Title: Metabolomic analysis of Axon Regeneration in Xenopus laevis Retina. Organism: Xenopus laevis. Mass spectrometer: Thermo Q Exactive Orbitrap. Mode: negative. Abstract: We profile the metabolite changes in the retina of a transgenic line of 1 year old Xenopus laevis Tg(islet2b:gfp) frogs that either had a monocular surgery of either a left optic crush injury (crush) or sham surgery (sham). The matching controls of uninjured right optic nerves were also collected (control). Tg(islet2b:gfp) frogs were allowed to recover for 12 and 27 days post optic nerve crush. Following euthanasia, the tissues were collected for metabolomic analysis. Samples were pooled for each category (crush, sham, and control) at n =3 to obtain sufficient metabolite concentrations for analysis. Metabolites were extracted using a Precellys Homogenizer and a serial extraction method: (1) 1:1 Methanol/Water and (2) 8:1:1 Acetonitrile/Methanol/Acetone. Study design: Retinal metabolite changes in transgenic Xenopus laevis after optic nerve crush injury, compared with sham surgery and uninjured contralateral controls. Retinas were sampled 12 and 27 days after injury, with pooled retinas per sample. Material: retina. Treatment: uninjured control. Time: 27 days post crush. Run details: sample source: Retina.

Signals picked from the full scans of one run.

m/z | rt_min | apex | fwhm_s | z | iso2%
152.8828 | 14.04 | 6.3e3 | 4 | - | -
316.9480 | 14.04 | 6.0e3 | 7 | - | -
330.9638 | 14.04 | 5.9e3 | 10 | - | -
125.8980 | 14.04 | 5.8e3 | 7 | - | -
179.8413 | 14.04 | 5.6e3 | 4 | - | -
189.9309 | 14.04 | 5.3e3 | 4 | - | -
471.7096 | 14.04 | 5.3e3 | 4 | - | -
258.8190 | 14.04 | 5.2e3 | 4 | - | -
150.8857 | 14.04 | 5.1e3 | 6 | - | -
166.8341 | 14.04 | 5.0e3 | 4 | - | -
250.1116 | 14.04 | 4.9e3 | 5 | - | -
190.9279 | 14.04 | 4.9e3 | 7 | - | -
169.8732 | 14.04 | 4.7e3 | 6 | - | -
179.9021 | 14.04 | 4.4e3 | 6 | - | -
117.9999 | 14.04 | 4.4e3 | 8 | - | -
110.8978 | 14.04 | 4.3e3 | 6 | - | -
124.0063 | 14.04 | 4.3e3 | 4 | - | -
174.9553 | 14.04 | 4.2e3 | 5 | - | -
189.8574 | 14.04 | 4.1e3 | 7 | - | -
196.9464 | 14.04 | 4.0e3 | 9 | - | -
465.7186 | 14.04 | 3.8e3 | 4 | - | -
418.6057 | 14.04 | 3.7e3 | 7 | - | -
172.9405 | 14.04 | 3.6e3 | 4 | - | -
203.8439 | 14.04 | 3.6e3 | 4 | - | -
96.9863 | 14.04 | 3.5e3 | 8 | - | -
264.9345 | 14.04 | 3.1e3 | 4 | - | -
72.9418 | 14.04 | 3.1e3 | 6 | - | -
166.8357 | 14.04 | 3.1e3 | 6 | - | -
165.8356 | 14.04 | 3.0e3 | 4 | - | -
116.9713 | 14.04 | 2.8e3 | 10 | - | -
311.1689 | 14.04 | 2.8e3 | 9 | - | -
121.9429 | 14.04 | 2.7e3 | 6 | - | -
223.7982 | 14.04 | 2.7e3 | 6 | - | -
231.0708 | 14.04 | 2.7e3 | 8 | - | -
384.9357 | 14.04 | 2.6e3 | 4 | - | -
254.9970 | 14.04 | 2.5e3 | 7 | - | -
144.0342 | 14.04 | 2.4e3 | 14 | - | -
789.4008 | 14.04 | 2.4e3 | 5 | - | -
188.9712 | 14.04 | 2.3e3 | 5 | - | -
206.9440 | 14.04 | 2.3e3 | 15 | - | -
298.9432 | 14.04 | 2.2e3 | 10 | - | -
157.8620 | 14.04 | 2.1e3 | 9 | - | -
105.9592 | 14.04 | 2.1e3 | 4 | - | -
183.8888 | 14.04 | 2.1e3 | 8 | - | -
260.8160 | 14.04 | 2.0e3 | 5 | - | -
306.9193 | 14.04 | 1.8e3 | 8 | - | -
232.1089 | 14.04 | 1.8e3 | 8 | - | -
298.0965 | 14.04 | 1.6e3 | 12 | - | -
120.9267 | 14.04 | 1.6e3 | 4 | - | -
238.0929 | 14.04 | 1.4e3 | 6 | - | -
168.9885 | 14.04 | 1.3e3 | 13 | - | -
270.0652 | 14.04 | 1.3e3 | 8 | - | -
160.8384 | 14.08 | 2.0e3 | 6 | - | -
339.2001 | 14.08 | 1.8e3 | 8 | - | -
789.4429 | 14.13 | 1.4e3 | 7 | - | -
84.9499 | 14.14 | 3.3e4 | 4 | - | -
219.8549 | 14.14 | 2.7e4 | 4 | - | -
221.8521 | 14.14 | 2.4e4 | 4 | - | -
161.8414 | 14.14 | 1.4e4 | 4 | - | -
159.8443 | 14.14 | 1.2e4 | 4 | - | -
88.0027 | 14.14 | 3.1e3 | 7 | - | -
87.7160 | 14.14 | 1.2e3 | 15 | - | -
136.8621 | 14.23 | 3.3e4 | 4 | - | -
219.8550 | 14.23 | 2.9e4 | 4 | - | -
180.9724 | 14.23 | 2.9e4 | 4 | - | -
259.8163 | 14.23 | 2.6e4 | 4 | - | -
221.8521 | 14.23 | 2.5e4 | 4 | - | -
439.6843 | 14.23 | 2.5e4 | 4 | - | -
441.6814 | 14.23 | 2.4e4 | 4 | - | -
128.9585 | 14.23 | 1.9e4 | 4 | - | -
123.9010 | 14.23 | 1.9e4 | 4 | - | -
159.8443 | 14.23 | 1.8e4 | 4 | - | -
127.0002 | 14.23 | 1.8e4 | 4 | - | -
248.9605 | 14.23 | 1.7e4 | 4 | - | -
196.8108 | 14.23 | 1.6e4 | 4 | - | -
443.6785 | 14.23 | 1.6e4 | 4 | - | -
158.8458 | 14.23 | 1.5e4 | 3 | - | -
92.0058 | 14.23 | 1.4e4 | 4 | - | -
119.0338 | 14.23 | 1.4e4 | 4 | - | -
92.9268 | 14.23 | 1.4e4 | 5 | - | -
437.6873 | 14.23 | 1.2e4 | 4 | - | -
209.8334 | 14.23 | 1.2e4 | 4 | - | -
136.8609 | 14.23 | 1.0e4 | 4 | - | -
129.9747 | 14.23 | 9.5e3 | 4 | - | -
163.8385 | 14.23 | 8.9e3 | 4 | - | -
223.8492 | 14.23 | 8.9e3 | 4 | - | -
140.9118 | 14.23 | 8.3e3 | 4 | - | -
316.9481 | 14.23 | 8.2e3 | 4 | - | -
170.9435 | 14.23 | 7.8e3 | 4 | - | -
94.9238 | 14.23 | 7.3e3 | 4 | - | -
467.7155 | 14.23 | 7.3e3 | 4 | - | -
262.9762 | 14.23 | 7.2e3 | 7 | - | -
411.6531 | 14.23 | 6.8e3 | 4 | - | -
469.7127 | 14.23 | 6.5e3 | 4 | - | -
125.8992 | 14.23 | 6.5e3 | 6 | - | -
445.6754 | 14.23 | 6.3e3 | 5 | - | -
471.7098 | 14.23 | 6.1e3 | 4 | - | -
187.8603 | 14.23 | 6.0e3 | 4 | - | -
194.9882 | 14.23 | 6.0e3 | 4 | - | -
166.8324 | 14.23 | 5.9e3 | 4 | - | -
189.9309 | 14.23 | 5.9e3 | 5 | - | -
238.9315 | 14.23 | 5.9e3 | 4 | - | -
104.9527 | 14.23 | 5.8e3 | 4 | - | -
107.9926 | 14.23 | 5.1e3 | 4 | - | -
413.6501 | 14.23 | 4.9e3 | 4 | - | -
108.9008 | 14.23 | 4.5e3 | 6 | - | -
170.8700 | 14.23 | 4.4e3 | 7 | - | -
261.8134 | 14.23 | 4.1e3 | 7 | - | -
179.9020 | 14.23 | 4.0e3 | 10 | - | -
171.8702 | 14.23 | 3.4e3 | 6 | - | -
172.8671 | 14.23 | 3.4e3 | 7 | - | -
203.9467 | 14.23 | 3.3e3 | 6 | - | -
124.0063 | 14.23 | 3.1e3 | 4 | - | -
416.6083 | 14.23 | 3.0e3 | 8 | - | -
179.8405 | 14.23 | 2.9e3 | 9 | - | -
465.7187 | 14.23 | 2.8e3 | 15 | - | -
174.9553 | 14.23 | 2.7e3 | 14 | - | -
434.5794 | 14.23 | 2.3e3 | 9 | - | -
195.8051 | 14.23 | 2.3e3 | 7 | - | -
203.8439 | 14.23 | 2.1e3 | 12 | - | -
432.5824 | 14.23 | 2.0e3 | 8 | - | -
106.0215 | 14.23 | 1.9e3 | 15 | - | -
409.6563 | 14.23 | 1.6e3 | 27 | - | -
436.5764 | 14.23 | 1.6e3 | 7 | - | -
435.6918 | 14.23 | 1.4e3 | 9 | - | -
415.6471 | 14.25 | 2.9e3 | 23 | - | -
87.7165 | 14.25 | 2.0e3 | 19 | - | -
193.8150 | 14.30 | 3.5e4 | 6 | - | -
316.9480 | 14.30 | 8.8e3 | 4 | - | -
158.8457 | 14.30 | 7.0e3 | 6 | - | -
298.9432 | 14.30 | 2.6e3 | 6 | - | -
230.8997 | 14.30 | 2.2e3 | 9 | - | -
87.7175 | 14.30 | 2.1e3 | 5 | - | -
232.1089 | 14.30 | 1.3e3 | 9 | - | -
164.8352 | 14.35 | 2.7e4 | 3 | - | -
264.9344 | 14.35 | 3.5e3 | 16 | - | -
121.9429 | 14.35 | 3.3e3 | 8 | - | -
189.9310 | 14.35 | 2.6e3 | 6 | - | -
157.8716 | 14.35 | 2.5e3 | 6 | - | -
223.7981 | 14.35 | 2.4e3 | 19 | - | -
228.9026 | 14.35 | 1.8e3 | 9 | - | -
178.8146 | 14.35 | 1.8e3 | 9 | - | -
240.9286 | 14.35 | 1.6e3 | 14 | - | -
209.0613 | 14.35 | 1.5e3 | 19 | - | -
218.0931 | 14.37 | 2.1e4 | 4 | - | -
421.2269 | 14.37 | 1.0e4 | 5 | - | -
155.8732 | 14.37 | 7.0e3 | 9 | - | -
330.9638 | 14.37 | 4.3e3 | 13 | - | -
138.8591 | 14.37 | 4.3e3 | 13 | - | -
197.9627 | 14.37 | 2.1e3 | 6 | - | -
154.8798 | 14.37 | 1.5e3 | 9 | - | -
134.8936 | 14.39 | 1.5e4 | 5 | - | -
153.8677 | 14.39 | 6.5e3 | 5 | - | -
167.8359 | 14.39 | 3.8e3 | 5 | - | -
155.8648 | 14.39 | 3.4e3 | 7 | - | -
789.4376 | 14.39 | 2.2e3 | 6 | - | -
87.7147 | 14.44 | 1.8e3 | 24 | - | -
162.8415 | 14.46 | 1.3e4 | 4 | - | -
179.8412 | 14.46 | 2.3e3 | 5 | - | -
172.8671 | 14.46 | 1.4e3 | 12 | - | -
173.0906 | 14.53 | 3.4e4 | 8 | - | -
144.9225 | 14.53 | 5.7e3 | 7 | - | -
256.8219 | 14.53 | 3.5e3 | 18 | - | -
87.7118 | 14.53 | 1.5e3 | 12 | - | -
205.8392 | 14.55 | 3.0e4 | 4 | - | -
207.8363 | 14.55 | 3.0e4 | 4 | - | -
164.8353 | 14.55 | 2.5e4 | 5 | - | -
219.8550 | 14.55 | 2.1e4 | 4 | - | -
221.8521 | 14.55 | 2.0e4 | 4 | - | -
161.8414 | 14.55 | 2.0e4 | 4 | - | -
259.8164 | 14.55 | 1.8e4 | 4 | - | -
123.9010 | 14.55 | 1.6e4 | 4 | - | -
128.9585 | 14.55 | 1.3e4 | 4 | - | -
439.6843 | 14.55 | 1.3e4 | 5 | - | -
94.9238 | 14.55 | 1.2e4 | 5 | - | -
162.8415 | 14.55 | 1.0e4 | 4 | 1 | 86
163.8384 | 14.55 | 9.7e3 | 4 | - | -
127.0002 | 14.55 | 9.4e3 | 4 | - | -
443.6785 | 14.55 | 8.2e3 | 5 | - | -
203.7986 | 14.55 | 7.8e3 | 5 | - | -
116.0028 | 14.55 | 7.7e3 | 7 | - | -
129.9747 | 14.55 | 7.5e3 | 4 | - | -
119.9459 | 14.55 | 6.9e3 | 4 | - | -
155.8733 | 14.55 | 6.9e3 | 4 | - | -
186.1031 | 14.55 | 6.9e3 | 9 | - | -
135.9700 | 14.55 | 6.6e3 | 4 | - | -
437.6875 | 14.55 | 6.5e3 | 5 | - | -
469.7126 | 14.55 | 6.3e3 | 4 | - | -
223.8492 | 14.55 | 6.0e3 | 8 | - | -
158.8458 | 14.55 | 5.9e3 | 6 | - | -
125.8989 | 14.55 | 5.8e3 | 3 | - | -
200.1188 | 14.55 | 5.3e3 | 8 | - | -
125.8979 | 14.55 | 5.2e3 | 3 | - | -
182.0219 | 14.55 | 5.1e3 | 4 | - | -
257.0529 | 14.55 | 4.7e3 | 7 | - | -
467.7158 | 14.55 | 4.5e3 | 7 | - | -
177.8441 | 14.55 | 4.4e3 | 9 | - | -
471.7098 | 14.55 | 3.7e3 | 10 | - | -
179.8413 | 14.55 | 3.5e3 | 9 | - | -
325.1844 | 14.55 | 3.3e3 | 22 | - | -
217.8597 | 14.55 | 2.2e3 | 6 | - | -
156.0558 | 14.55 | 1.8e3 | 12 | - | -
181.8368 | 14.55 | 1.7e3 | 27 | - | -
218.8169 | 14.55 | 1.5e3 | 10 | - | -
92.0058 | 14.56 | 2.7e4 | 4 | - | -
102.9556 | 14.56 | 2.1e4 | 4 | - | -
94.9893 | 14.56 | 1.1e4 | 7 | - | -
107.9927 | 14.56 | 1.0e4 | 4 | - | -
91.0009 | 14.56 | 6.8e3 | 9 | - | -
136.8907 | 14.56 | 6.8e3 | 7 | - | -
219.0965 | 14.56 | 4.1e3 | 7 | - | -
96.9863 | 14.56 | 3.1e3 | 6 | - | -
88.0027 | 14.56 | 2.8e3 | 10 | - | -
96.9588 | 14.56 | 2.3e3 | 13 | - | -
96.9209 | 14.56 | 1.8e3 | 9 | - | -
252.1086 | 14.56 | 1.7e3 | 6 | - | -
92.9268 | 14.62 | 2.0e4 | 3 | - | -
87.7149 | 14.62 | 1.9e3 | 15 | - | -
89.0231 | 14.62 | 1.5e3 | 12 | - | -
789.4305 | 14.67 | 2.0e3 | 17 | - | -
196.0376 | 14.67 | 1.4e3 | 15 | - | -
87.7155 | 14.69 | 1.5e3 | 16 | - | -
221.8521 | 14.72 | 2.4e4 | 5 | - | -
219.8550 | 14.72 | 2.4e4 | 6 | - | -
180.9723 | 14.72 | 2.3e4 | 4 | - | -
164.8353 | 14.72 | 1.9e4 | 9 | 1 | 17
119.0339 | 14.72 | 1.9e4 | 4 | - | -
92.9268 | 14.72 | 1.8e4 | 4 | - | -
144.9225 | 14.72 | 1.4e4 | 5 | - | -
127.0002 | 14.72 | 1.4e4 | 5 | - | -
162.8416 | 14.72 | 1.2e4 | 8 | - | -
164.8385 | 14.72 | 1.1e4 | 4 | - | -
94.9238 | 14.72 | 1.1e4 | 4 | - | -
119.9459 | 14.72 | 1.0e4 | 5 | - | -
209.8334 | 14.72 | 8.6e3 | 5 | - | -
107.9927 | 14.72 | 8.3e3 | 16 | - | -
223.8492 | 14.72 | 7.9e3 | 6 | - | -
197.8025 | 14.72 | 5.8e3 | 10 | - | -
316.9480 | 14.72 | 4.6e3 | 5 | - | -
325.1845 | 14.72 | 4.3e3 | 5 | - | -
195.8055 | 14.72 | 4.2e3 | 6 | - | -
422.2304 | 14.72 | 3.1e3 | 14 | - | -
278.0731 | 14.72 | 3.0e3 | 12 | - | -
199.7994 | 14.72 | 2.6e3 | 8 | - | -
179.8916 | 14.72 | 2.5e3 | 9 | - | -
261.8132 | 14.72 | 2.2e3 | 8 | - | -
245.9472 | 14.72 | 1.9e3 | 12 | - | -
168.8313 | 14.72 | 1.9e3 | 28 | - | -
189.9205 | 14.72 | 1.9e3 | 17 | - | -
306.9193 | 14.72 | 1.7e3 | 15 | - | -
116.9714 | 14.72 | 1.7e3 | 8 | - | -
163.8965 | 14.72 | 1.6e3 | 12 | - | -
209.8265 | 14.72 | 1.6e3 | 14 | - | -
156.9956 | 14.72 | 1.5e3 | 12 | - | -
209.0039 | 14.72 | 1.4e3 | 13 | - | -
170.8700 | 14.72 | 1.3e3 | 13 | - | -
160.8414 | 14.74 | 3.5e4 | 3 | - | -
258.0466 | 14.74 | 1.6e4 | 12 | 1 | -
123.9009 | 14.74 | 1.5e4 | 5 | - | -
259.8163 | 14.74 | 1.3e4 | 6 | - | -
188.8969 | 14.74 | 1.2e4 | 10 | - | -
140.9118 | 14.74 | 1.1e4 | 6 | - | -
286.0810 | 14.74 | 1.1e4 | 12 | - | -
381.1603 | 14.74 | 1.0e4 | 7 | 1 | 38
200.8049 | 14.74 | 1.0e4 | 8 | - | -
153.8677 | 14.74 | 8.6e3 | 12 | - | -
148.0064 | 14.74 | 8.3e3 | 6 | - | -
182.0219 | 14.74 | 7.6e3 | 10 | - | -
125.8992 | 14.74 | 7.5e3 | 5 | 1 | -
135.9700 | 14.74 | 6.5e3 | 9 | - | -
146.9650 | 14.74 | 6.4e3 | 5 | - | -
155.8648 | 14.74 | 6.0e3 | 8 | - | -
200.1188 | 14.74 | 6.0e3 | 13 | - | -
117.9998 | 14.74 | 5.9e3 | 5 | - | -
214.1345 | 14.74 | 5.9e3 | 10 | - | -
280.0702 | 14.74 | 4.4e3 | 4 | - | -
199.0350 | 14.74 | 3.7e3 | 9 | - | -
168.9118 | 14.74 | 3.2e3 | 8 | - | -
258.8191 | 14.74 | 3.1e3 | 7 | - | -
87.7160 | 14.74 | 2.1e3 | 5 | - | -
172.0912 | 14.74 | 2.0e3 | 32 | - | -
120.9267 | 14.74 | 1.7e3 | 9 | - | -
298.0965 | 14.74 | 1.7e3 | 7 | - | -
91.8758 | 14.74 | 1.4e3 | 13 | - | -
164.8359 | 14.76 | 1.5e4 | 4 | - | -
136.8907 | 14.76 | 1.2e4 | 7 | - | -
195.8161 | 14.76 | 3.0e3 | 6 | - | -
161.8490 | 14.76 | 1.9e3 | 23 | - | -
114.0163 | 14.76 | 1.4e3 | 10 | - | -
270.0652 | 14.76 | 1.4e3 | 17 | - | -
208.9341 | 14.76 | 1.4e3 | 6 | - | -
162.9116 | 14.76 | 1.3e3 | 8 | - | -
154.8799 | 14.76 | 1.2e3 | 8 | - | -
220.8140 | 14.81 | 1.9e3 | 14 | - | -
91.0041 | 14.91 | 5.1e3 | 7 | - | -
180.9724 | 14.96 | 1.8e4 | 7 | - | -
144.9225 | 14.96 | 1.6e4 | 6 | - | -
286.0811 | 14.96 | 1.1e4 | 13 | - | -
